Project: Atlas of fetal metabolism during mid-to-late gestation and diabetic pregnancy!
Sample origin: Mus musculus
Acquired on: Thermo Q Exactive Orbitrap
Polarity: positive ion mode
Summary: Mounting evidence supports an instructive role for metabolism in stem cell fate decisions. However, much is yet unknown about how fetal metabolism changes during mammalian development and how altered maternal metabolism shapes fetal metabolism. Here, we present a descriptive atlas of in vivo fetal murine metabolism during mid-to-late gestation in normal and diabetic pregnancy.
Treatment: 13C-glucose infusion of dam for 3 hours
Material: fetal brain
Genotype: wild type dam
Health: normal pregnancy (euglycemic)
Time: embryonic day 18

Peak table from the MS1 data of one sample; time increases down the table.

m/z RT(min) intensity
621.3166 9.70 1.6e5
225.0151 9.70 1.6e5
212.1050 9.70 1.5e5
284.0825 9.70 1.1e5
212.1779 9.70 8.9e4
281.0725 9.70 8.8e4
267.0560 9.70 7.0e4
768.0299 9.70 5.2e4
313.1743 9.70 4.6e4
827.9199 9.70 3.0e4
790.0041 9.70 2.9e4
231.0355 9.70 2.8e4
249.0457 9.70 2.7e4
426.9897 9.70 2.6e4
127.0388 9.70 2.4e4
214.9703 9.70 2.3e4
417.1602 9.70 2.3e4
207.0051 9.70 2.3e4
228.0254 9.70 2.1e4
283.0794 9.70 2.0e4
164.0913 9.70 1.4e4
117.0739 9.70 1.3e4
621.4423 9.76 1.5e5
283.0178 9.76 9.6e4
277.1019 9.76 8.7e4
262.1384 9.76 6.1e4
744.0803 9.76 5.5e4
551.9506 9.76 4.6e4
462.1924 9.76 4.0e4
320.1077 9.76 3.6e4
484.2746 9.76 3.6e4
282.0760 9.76 3.2e4
145.0967 9.76 2.7e4
304.0781 9.76 2.5e4
372.5433 9.76 2.3e4
521.0650 9.76 1.7e4
157.0280 9.76 1.2e4
114.0913 9.81 1.4e5
290.1446 9.81 8.8e4
212.0741 9.81 5.4e4
386.2305 9.81 5.3e4
265.0550 9.81 5.1e4
221.1485 9.81 2.5e4
176.1406 9.81 2.2e4
993.7023 9.81 1.6e4
118.0685 9.81 1.3e4
212.0594 9.86 1.1e5
136.0614 9.86 9.6e4
276.1544 9.86 9.3e4
133.1243 9.86 8.7e4
305.0354 9.86 8.1e4
587.1073 9.86 3.0e4
304.1601 9.86 2.9e4
360.1486 9.86 2.5e4
932.0373 9.86 2.2e4
365.2055 9.86 2.1e4
175.1176 9.86 2.0e4
175.0826 9.86 1.9e4
217.0813 9.86 1.2e4
174.1273 9.86 1.2e4
167.1062 9.86 1.0e4
151.0862 9.86 9.2e3
488.1622 9.92 1.7e5
322.1231 9.92 1.7e5
130.0495 9.92 1.5e5
612.1788 9.92 1.5e5
263.0863 9.92 1.5e5
446.1153 9.92 1.4e5
350.1542 9.92 1.3e5
812.0908 9.92 1.1e5
88.0389 9.92 9.4e4
290.0971 9.92 9.1e4
547.1627 9.92 9.0e4
424.1544 9.92 8.1e4
834.0620 9.92 6.7e4
212.1163 9.92 5.4e4
383.2159 9.92 5.2e4
241.0808 9.92 4.8e4
76.2735 9.92 4.6e4
394.1442 9.92 4.2e4
257.1482 9.92 4.1e4
565.1260 9.92 3.9e4
451.1655 9.92 3.2e4
401.2461 9.92 3.0e4
828.5872 9.92 2.6e4
710.6475 9.92 2.5e4
468.0975 9.92 2.5e4
452.1496 9.92 2.1e4
993.5033 9.92 2.1e4
569.1437 9.92 1.8e4
454.1587 9.92 1.8e4
432.2362 9.92 1.7e4
256.1645 9.97 1.3e5
305.1148 9.97 1.1e5
305.1552 9.97 1.0e5
158.0439 9.97 9.9e4
305.2404 9.97 8.7e4
269.0759 9.97 6.9e4
305.0732 9.97 6.4e4
70.2408 9.97 4.9e4
